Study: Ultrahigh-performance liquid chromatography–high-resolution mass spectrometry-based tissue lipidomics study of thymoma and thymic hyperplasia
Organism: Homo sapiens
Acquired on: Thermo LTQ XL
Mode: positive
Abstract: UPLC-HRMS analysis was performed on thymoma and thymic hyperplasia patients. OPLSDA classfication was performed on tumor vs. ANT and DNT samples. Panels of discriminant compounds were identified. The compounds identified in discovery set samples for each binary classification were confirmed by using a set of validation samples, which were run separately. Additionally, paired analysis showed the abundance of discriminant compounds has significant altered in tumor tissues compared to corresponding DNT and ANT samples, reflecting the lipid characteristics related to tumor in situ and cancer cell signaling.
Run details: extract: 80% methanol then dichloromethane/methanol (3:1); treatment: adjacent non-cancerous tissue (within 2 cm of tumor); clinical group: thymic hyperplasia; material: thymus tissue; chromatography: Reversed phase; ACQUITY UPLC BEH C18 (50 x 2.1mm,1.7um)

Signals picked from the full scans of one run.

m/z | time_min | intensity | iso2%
384.335 | 9.26 | 1.5e4 | -
786.692 | 9.26 | 1.1e4 | -
553.538 | 9.26 | 1.0e4 | -
786.677 | 9.27 | 2.3e4 | -
786.750 | 9.27 | 1.1e4 | -
740.559 | 9.27 | 1.0e4 | -
786.451 | 9.27 | 9.5e3 | -
824.638 | 9.27 | 8.5e3 | -
786.763 | 9.27 | 8.0e3 | -
786.639 | 9.29 | 5.7e4 | -
200.176 | 9.29 | 1.9e4 | -
908.621 | 9.29 | 1.1e4 | -
802.573 | 9.30 | 1.3e4 | -
338.329 | 9.30 | 8.8e3 | -
541.538 | 9.32 | 1.6e4 | -
768.602 | 9.32 | 1.0e4 | -
782.608 | 9.32 | 7.1e3 | -
821.622 | 9.33 | 2.2e4 | -
812.571 | 9.33 | 2.2e4 | -
787.657 | 9.33 | 1.6e4 | -
714.544 | 9.35 | 6.8e4 | -
552.534 | 9.35 | 1.9e4 | -
812.680 | 9.35 | 1.5e4 | -
791.526 | 9.35 | 1.1e4 | -
716.550 | 9.35 | 9.1e3 | -
810.644 | 9.35 | 7.5e3 | -
786.576 | 9.36 | 4.2e4 | -
817.576 | 9.36 | 3.6e4 | -
761.611 | 9.36 | 1.4e4 | -
790.614 | 9.36 | 1.3e4 | -
605.530 | 9.36 | 1.2e4 | -
752.527 | 9.36 | 8.6e3 | -
791.606 | 9.36 | 8.0e3 | -
771.575 | 9.38 | 3.2e4 | -
429.456 | 9.38 | 1.4e4 | -
605.498 | 9.38 | 1.3e4 | -
790.490 | 9.38 | 1.0e4 | -
198.310 | 9.39 | 3.1e4 | -
715.546 | 9.39 | 2.8e4 | -
200.177 | 9.39 | 2.1e4 | -
605.504 | 9.39 | 2.1e4 | -
812.494 | 9.39 | 1.6e4 | -
812.516 | 9.39 | 1.6e4 | -
812.710 | 9.39 | 1.4e4 | -
790.626 | 9.39 | 1.2e4 | -
800.702 | 9.39 | 1.2e4 | -
786.487 | 9.39 | 1.1e4 | -
828.503 | 9.39 | 1.0e4 | -
241.570 | 9.39 | 8.3e3 | -
745.620 | 9.42 | 8.0e4 | -
816.573 | 9.42 | 6.8e4 | -
203.157 | 9.42 | 1.8e4 | -
764.559 | 9.42 | 1.3e4 | -
768.516 | 9.42 | 1.2e4 | -
653.516 | 9.42 | 1.1e4 | -
818.579 | 9.42 | 1.1e4 | -
203.407 | 9.42 | 9.2e3 | -
735.630 | 9.42 | 9.0e3 | -
772.574 | 9.42 | 8.6e3 | -
860.521 | 9.42 | 7.6e3 | -
840.636 | 9.44 | 3.4e4 | -
766.536 | 9.44 | 2.0e4 | -
877.547 | 9.44 | 1.8e4 | -
850.569 | 9.44 | 1.2e4 | -
429.449 | 9.45 | 1.2e4 | -
834.597 | 9.47 | 3.7e4 | -
813.549 | 9.47 | 2.4e4 | -
813.571 | 9.47 | 1.2e4 | -
734.550 | 9.47 | 1.2e4 | -
767.579 | 9.47 | 8.9e3 | -
812.663 | 9.48 | 4.8e4 | -
813.583 | 9.48 | 3.2e4 | -
744.523 | 9.48 | 2.8e4 | -
812.681 | 9.48 | 2.6e4 | -
768.527 | 9.48 | 2.0e4 | -
812.508 | 9.48 | 1.5e4 | -
791.543 | 9.48 | 1.5e4 | -
603.498 | 9.48 | 1.5e4 | -
338.333 | 9.48 | 1.4e4 | -
604.506 | 9.48 | 1.4e4 | -
787.648 | 9.48 | 1.4e4 | -
812.733 | 9.48 | 1.3e4 | -
791.531 | 9.48 | 1.3e4 | -
785.653 | 9.48 | 9.4e3 | -
618.403 | 9.48 | 7.8e3 | -
603.511 | 9.50 | 2.1e4 | -
797.650 | 9.50 | 1.2e4 | -
606.534 | 9.50 | 7.6e3 | -
780.580 | 9.51 | 1.3e4 | -
812.741 | 9.51 | 1.3e4 | -
605.519 | 9.53 | 1.7e4 | -
760.631 | 9.53 | 1.3e4 | -
812.695 | 9.53 | 9.1e3 | -
914.660 | 9.53 | 7.2e3 | -
878.552 | 9.54 | 9.2e3 | -
742.541 | 9.54 | 7.7e3 | -
787.636 | 9.56 | 1.3e4 | -
605.529 | 9.56 | 1.3e4 | -
761.613 | 9.56 | 1.1e4 | -
786.652 | 9.56 | 9.0e3 | -
810.578 | 9.56 | 7.8e3 | -
604.515 | 9.56 | 7.7e3 | -
777.609 | 9.58 | 1.0e4 | -
734.624 | 9.59 | 1.9e4 | -
605.508 | 9.59 | 1.1e4 | -
606.514 | 9.59 | 7.4e3 | -
383.335 | 9.59 | 7.2e3 | -
824.614 | 9.61 | 3.4e4 | -
198.307 | 9.61 | 2.4e4 | -
846.635 | 9.61 | 7.2e3 | -
812.545 | 9.62 | 3.8e4 | -
790.531 | 9.62 | 1.1e4 | -
720.568 | 9.64 | 1.7e4 | -
768.528 | 9.64 | 1.4e4 | -
558.508 | 9.65 | 1.1e4 | -
563.464 | 9.65 | 1.1e4 | -
771.635 | 9.65 | 9.7e3 | -
198.310 | 9.67 | 2.2e4 | -
768.603 | 9.67 | 8.4e3 | -
200.179 | 9.70 | 1.6e4 | -
747.574 | 9.70 | 1.0e4 | -
837.545 | 9.70 | 7.7e3 | -
767.687 | 9.71 | 2.1e4 | -
184.073 | 9.71 | 1.1e4 | -
429.445 | 9.71 | 9.9e3 | -
829.677 | 9.73 | 7.4e3 | -
635.543 | 9.74 | 3.9e4 | -
655.469 | 9.74 | 7.4e3 | -
812.575 | 9.76 | 1.2e4 | -
800.706 | 9.76 | 8.6e3 | -
746.659 | 9.76 | 7.4e3 | -
662.572 | 9.79 | 1.4e4 | -
639.495 | 9.79 | 1.1e4 | -
443.395 | 9.79 | 1.1e4 | -
429.427 | 9.79 | 1.0e4 | -
436.341 | 9.79 | 1.0e4 | -
768.603 | 9.79 | 8.6e3 | -
789.668 | 9.81 | 7.5e3 | -
120.044 | 9.82 | 7.8e3 | -
746.630 | 9.84 | 2.2e4 | -
760.560 | 9.84 | 1.0e4 | -
754.575 | 9.85 | 6.4e4 | 10
798.627 | 9.85 | 6.2e4 | -
384.356 | 9.85 | 1.9e4 | -
804.573 | 9.85 | 9.8e3 | -
738.547 | 9.85 | 8.8e3 | -
791.585 | 9.85 | 8.3e3 | -
747.586 | 9.85 | 8.3e3 | -
590.482 | 9.85 | 7.8e3 | -
812.667 | 9.87 | 1.1e4 | -
746.651 | 9.87 | 1.1e4 | -
115.123 | 9.87 | 9.0e3 | -
720.620 | 9.87 | 8.5e3 | -
605.453 | 9.88 | 1.6e4 | -
612.555 | 9.88 | 1.5e4 | -
104.107 | 9.88 | 9.6e3 | -
384.325 | 9.88 | 7.6e3 | -
660.556 | 9.90 | 8.1e4 | 7
746.564 | 9.90 | 4.6e4 | -
688.587 | 9.90 | 1.2e4 | -
525.542 | 9.90 | 8.7e3 | -
813.654 | 9.90 | 7.8e3 | -
665.509 | 9.90 | 7.3e3 | -
812.544 | 9.92 | 3.0e4 | -
198.308 | 9.92 | 1.9e4 | -
589.479 | 9.92 | 1.7e4 | -
200.179 | 9.93 | 1.3e4 | -
812.558 | 9.93 | 1.2e4 | -
686.571 | 9.93 | 1.0e4 | -
572.441 | 9.93 | 7.3e3 | -
524.539 | 9.95 | 3.1e4 | -
812.577 | 9.95 | 1.3e4 | -
771.626 | 9.96 | 1.3e4 | -
740.559 | 9.96 | 1.1e4 | -
130.086 | 9.96 | 7.3e3 | -
812.661 | 9.98 | 1.3e4 | -
746.630 | 9.98 | 1.0e4 | -
820.583 | 9.99 | 1.3e4 | -
423.306 | 9.99 | 9.6e3 | -
200.182 | 10.04 | 1.6e4 | -
603.503 | 10.04 | 1.0e4 | -
338.327 | 10.04 | 9.3e3 | -
813.596 | 10.04 | 7.2e3 | -
676.527 | 10.06 | 2.6e4 | -
745.576 | 10.06 | 8.1e3 | -
792.549 | 10.07 | 1.3e4 | -
770.535 | 10.07 | 1.1e4 | -
753.527 | 10.07 | 1.1e4 | -
827.662 | 10.07 | 8.4e3 | -
800.615 | 10.09 | 6.5e4 | -
848.651 | 10.09 | 3.9e4 | -
734.541 | 10.09 | 8.3e3 | -
821.586 | 10.09 | 7.7e3 | -
734.550 | 10.10 | 1.3e4 | -
629.527 | 10.10 | 1.2e4 | -
742.574 | 10.10 | 1.1e4 | -
429.419 | 10.10 | 8.9e3 | -
198.305 | 10.12 | 2.3e4 | -
200.185 | 10.12 | 1.3e4 | -
732.590 | 10.12 | 9.8e3 | -
